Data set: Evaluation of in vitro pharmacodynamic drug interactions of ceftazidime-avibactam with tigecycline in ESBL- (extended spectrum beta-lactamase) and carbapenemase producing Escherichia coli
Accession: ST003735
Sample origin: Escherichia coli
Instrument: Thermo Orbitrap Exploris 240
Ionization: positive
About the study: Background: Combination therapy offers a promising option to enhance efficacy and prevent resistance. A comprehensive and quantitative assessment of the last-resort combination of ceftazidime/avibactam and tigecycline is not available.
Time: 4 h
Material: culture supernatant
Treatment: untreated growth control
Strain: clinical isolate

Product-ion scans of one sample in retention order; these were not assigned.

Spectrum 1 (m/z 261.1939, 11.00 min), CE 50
very strong (70-100%): [84.081]
strong (30-70%): [85.084]
weak (0-10%): [244.173 129.102 130.106 56.049 147.112 86.096]

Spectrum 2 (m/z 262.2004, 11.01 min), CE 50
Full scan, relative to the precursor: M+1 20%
very strong (70-100%): [84.081]
strong (30-70%): [85.084]
medium (10-30%): [86.087]
weak (0-10%): [56.049 245.176 129.102]

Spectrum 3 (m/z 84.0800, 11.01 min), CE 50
very strong (70-100%): [56.049]
medium (10-30%): [41.038 84.081]

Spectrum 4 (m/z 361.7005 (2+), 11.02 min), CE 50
very strong (70-100%): [84.081 129.102]
strong (30-70%): [187.144 228.417]
medium (10-30%): [86.096 141.102 127.086 130.086 84.044 169.098 625.342 554.304 147.113]
weak (0-10%): [101.071 260.197 400.235 155.081]

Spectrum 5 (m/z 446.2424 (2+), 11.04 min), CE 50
very strong (70-100%): [244.166]
strong (30-70%): [554.305 141.103 171.077 228.434 127.087 147.113 129.102 625.341 143.082 228.383 228.396]
medium (10-30%): [497.291 155.082 104.053 226.156 130.086 226.119 94.165 130.068 722.392 628.865 255.147 228.489 161.323 250.853 242.519 319.367 295.685]

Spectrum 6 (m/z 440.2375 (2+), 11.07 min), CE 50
very strong (70-100%): [127.086 228.405]
strong (30-70%): [612.309 155.081 156.077 228.438 110.071]
medium (10-30%): [725.390 143.082 171.077 225.264 244.166 354.744 201.176]

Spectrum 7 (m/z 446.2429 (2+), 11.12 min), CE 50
very strong (70-100%): [244.166 228.408]
strong (30-70%): [127.087 129.102 625.340 554.304 147.113 143.082 171.077 130.086 141.102 155.082]
medium (10-30%): [497.283 104.053 226.119 779.421 228.439 169.098 130.068 175.091 722.396 226.156 255.146 245.169 115.087 555.313 116.071 312.165]
weak (0-10%): [329.191 537.281 244.196 446.244 361.701 175.120 400.231 626.339]

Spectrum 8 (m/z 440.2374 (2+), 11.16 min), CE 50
very strong (70-100%): [228.412]
strong (30-70%): [110.071 127.086 156.077]
medium (10-30%): [725.395 171.077 766.935 219.146 177.036]

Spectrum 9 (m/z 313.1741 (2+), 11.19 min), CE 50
very strong (70-100%): [70.065 228.411]
medium (10-30%): [400.228 86.096 127.087]
weak (0-10%): [207.611 156.531 82.881 70.656 503.347 79.449]

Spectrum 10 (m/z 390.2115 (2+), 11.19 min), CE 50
very strong (70-100%): [127.086]
strong (30-70%): [84.081 228.418 155.082 554.305 277.171]
medium (10-30%): [112.086 86.096 626.351 625.343 175.119 498.291 555.306 276.165 497.280 129.102 116.071 115.087 144.602 242.130 221.321]

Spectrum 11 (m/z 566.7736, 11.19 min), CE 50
very strong (70-100%): [228.428]
strong (30-70%): [86.060]
medium (10-30%): [228.398 70.065 208.473 254.317 81.652 190.593 79.365 83.519]

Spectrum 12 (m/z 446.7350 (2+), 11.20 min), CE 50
very strong (70-100%): [228.430]
strong (30-70%): [127.086 244.166 554.301 228.398 625.337 141.102 143.082 129.102]
medium (10-30%): [147.113 130.087 155.082 171.076 779.413 497.282 169.097 104.052 130.069 208.108 255.146 116.070 722.392]
weak (0-10%): [226.119 629.524 245.417 615.856 528.764 626.341 226.156 631.807 312.161]

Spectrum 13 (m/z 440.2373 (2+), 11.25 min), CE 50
very strong (70-100%): [228.409]
strong (30-70%): [725.396 127.087]
medium (10-30%): [228.439 108.568 102.325 391.294 305.038 200.097]

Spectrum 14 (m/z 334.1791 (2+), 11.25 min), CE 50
very strong (70-100%): [86.060 228.430]
strong (30-70%): [228.398]
medium (10-30%): [127.087 400.233 143.081 554.307 497.283]
weak (0-10%): [329.195 72.509 155.082 230.854 171.078 101.673 312.167 526.479 175.121 89.951]

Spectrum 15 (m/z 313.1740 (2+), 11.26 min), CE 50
very strong (70-100%): [70.065]
medium (10-30%): [400.229 127.086]
weak (0-10%): [329.193 228.413 86.096 255.146 175.119 155.082 401.237 141.102]

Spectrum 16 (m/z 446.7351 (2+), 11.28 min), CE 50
very strong (70-100%): [228.405]
strong (30-70%): [228.437 554.306 625.344 127.087 141.102]
medium (10-30%): [171.077 155.081 143.081 497.285 226.120 199.859 180.749 147.113 167.475 465.462 104.049 287.492]

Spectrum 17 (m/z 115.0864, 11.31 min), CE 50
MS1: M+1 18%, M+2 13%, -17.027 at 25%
very strong (70-100%): [70.065]
weak (0-10%): [115.086]

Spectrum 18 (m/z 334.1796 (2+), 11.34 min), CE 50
very strong (70-100%): [86.060]
medium (10-30%): [228.425 143.081 400.229 554.307 127.086 171.076 497.282 155.081]
weak (0-10%): [255.145 175.119 537.280 329.193 141.102 249.145 312.164 169.098 140.082 517.770 208.108 84.081 123.590 188.442]

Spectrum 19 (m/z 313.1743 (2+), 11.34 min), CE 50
very strong (70-100%): [70.065]
medium (10-30%): [400.230 228.414]
weak (0-10%): [127.086 155.082 175.119 329.195 84.898 68.363 103.932 230.695 120.081 125.688 95.547 101.965 81.386]

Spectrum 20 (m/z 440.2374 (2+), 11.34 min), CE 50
very strong (70-100%): [127.087 725.388 228.408]
medium (10-30%): [155.082 228.439 143.081 171.078 341.221 834.218 276.839 143.844 259.722 143.552]

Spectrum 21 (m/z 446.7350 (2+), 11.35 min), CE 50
very strong (70-100%): [228.408]
medium (10-30%): [127.087 228.439 625.340 554.308 155.082 141.102 226.119 143.081]
weak (0-10%): [312.166 171.078 129.102 497.279 110.019 867.598 142.818 456.901 187.477 255.147 149.710]

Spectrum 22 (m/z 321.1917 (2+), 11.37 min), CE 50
very strong (70-100%): [84.081 70.065 110.071]
strong (30-70%): [228.405]
medium (10-30%): [228.435 120.082 251.151]
weak (0-10%): [263.138 140.835 191.596 80.185 99.887]

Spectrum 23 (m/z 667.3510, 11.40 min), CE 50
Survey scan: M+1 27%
very strong (70-100%): [667.354]
strong (30-70%): [127.087 86.060 155.082 143.082]
medium (10-30%): [309.161 358.722 659.059 171.078 449.960]

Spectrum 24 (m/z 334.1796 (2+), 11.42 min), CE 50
very strong (70-100%): [228.418 86.060]
strong (30-70%): [72.081]
medium (10-30%): [127.087 665.634 243.733 474.796 288.141 125.394 305.036 127.635]

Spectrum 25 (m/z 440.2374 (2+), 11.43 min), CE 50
very strong (70-100%): [228.409]
strong (30-70%): [127.087 725.392]
medium (10-30%): [228.442 171.077 136.076 155.082]
weak (0-10%): [726.393 327.011 115.395 732.348 294.516 344.888]

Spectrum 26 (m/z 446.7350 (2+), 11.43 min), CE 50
very strong (70-100%): [228.430]
strong (30-70%): [228.398]
medium (10-30%): [129.102 625.336 554.308]
weak (0-10%): [127.087 112.087 143.082 639.335 94.363]

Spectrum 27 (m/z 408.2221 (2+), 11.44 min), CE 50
very strong (70-100%): [228.408]
strong (30-70%): [86.060]
medium (10-30%): [228.439 427.276 353.252]
weak (0-10%): [373.320 292.483 656.559 131.206]

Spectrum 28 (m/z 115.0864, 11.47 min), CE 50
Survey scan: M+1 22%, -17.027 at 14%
very strong (70-100%): [70.065]
weak (0-10%): [115.086]

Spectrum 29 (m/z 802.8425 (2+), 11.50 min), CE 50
very strong (70-100%): [228.423]
strong (30-70%): [436.182 171.076 333.157 228.333 268.739 329.782 211.569 527.481]

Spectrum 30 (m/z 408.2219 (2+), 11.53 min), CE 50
very strong (70-100%): [228.408]
medium (10-30%): [86.060 260.739 156.740 365.605]

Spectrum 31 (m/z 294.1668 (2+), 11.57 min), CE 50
very strong (70-100%): [235.119]
strong (30-70%): [84.081 110.071 277.141 294.167]
medium (10-30%): [207.124 83.061 228.409 110.097 249.146 234.136 70.065 207.088 140.082]
weak (0-10%): [179.093 112.087 123.055 84.044 153.066 217.107 190.098 120.081 149.071 81.045 82.053 125.633 155.081 553.709 90.026 154.098 83.173 96.684]

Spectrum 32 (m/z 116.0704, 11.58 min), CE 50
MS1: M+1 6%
very strong (70-100%): [70.065]
medium (10-30%): [116.071]

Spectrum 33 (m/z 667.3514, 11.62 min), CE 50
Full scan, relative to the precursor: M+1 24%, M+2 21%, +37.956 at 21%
very strong (70-100%): [667.357]
strong (30-70%): [86.060 171.076]
medium (10-30%): [127.086 396.991 286.143 572.945 630.193]

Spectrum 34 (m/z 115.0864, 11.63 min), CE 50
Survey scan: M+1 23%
very strong (70-100%): [70.065]
weak (0-10%): [115.087]

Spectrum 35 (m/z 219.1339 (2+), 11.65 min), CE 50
very strong (70-100%): [74.060]
strong (30-70%): [60.044 86.097 72.081 228.430]
medium (10-30%): [130.051 84.044 56.049 340.904 250.838 65.957 132.102 148.059 75.334 273.230 74.069 52.089 165.730]

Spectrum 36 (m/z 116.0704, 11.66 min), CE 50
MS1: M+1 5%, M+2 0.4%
very strong (70-100%): [70.065]
medium (10-30%): [116.071]

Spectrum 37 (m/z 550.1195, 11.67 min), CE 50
very strong (70-100%): [228.417]
medium (10-30%): [70.065 114.779 401.459 238.394 144.661 59.811]

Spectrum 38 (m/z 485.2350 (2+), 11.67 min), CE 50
very strong (70-100%): [228.408]
strong (30-70%): [110.071]
medium (10-30%): [228.439 239.114 223.157 129.101 905.705]
weak (0-10%): [228.698 113.044 126.849 219.979]

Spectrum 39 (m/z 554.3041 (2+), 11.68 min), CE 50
very strong (70-100%): [228.427]
strong (30-70%): [554.307]
medium (10-30%): [228.396 127.087 773.544]
weak (0-10%): [155.081 129.102 165.067]

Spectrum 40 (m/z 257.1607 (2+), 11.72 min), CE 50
very strong (70-100%): [70.065 98.096 84.081]
strong (30-70%): [228.417 98.060]
medium (10-30%): [86.097 129.102 112.087 139.087 288.203 209.093 175.119]
weak (0-10%): [115.086 271.177 430.431 70.028 85.040 449.002 283.361 67.054 57.873 292.279 477.831 122.644]
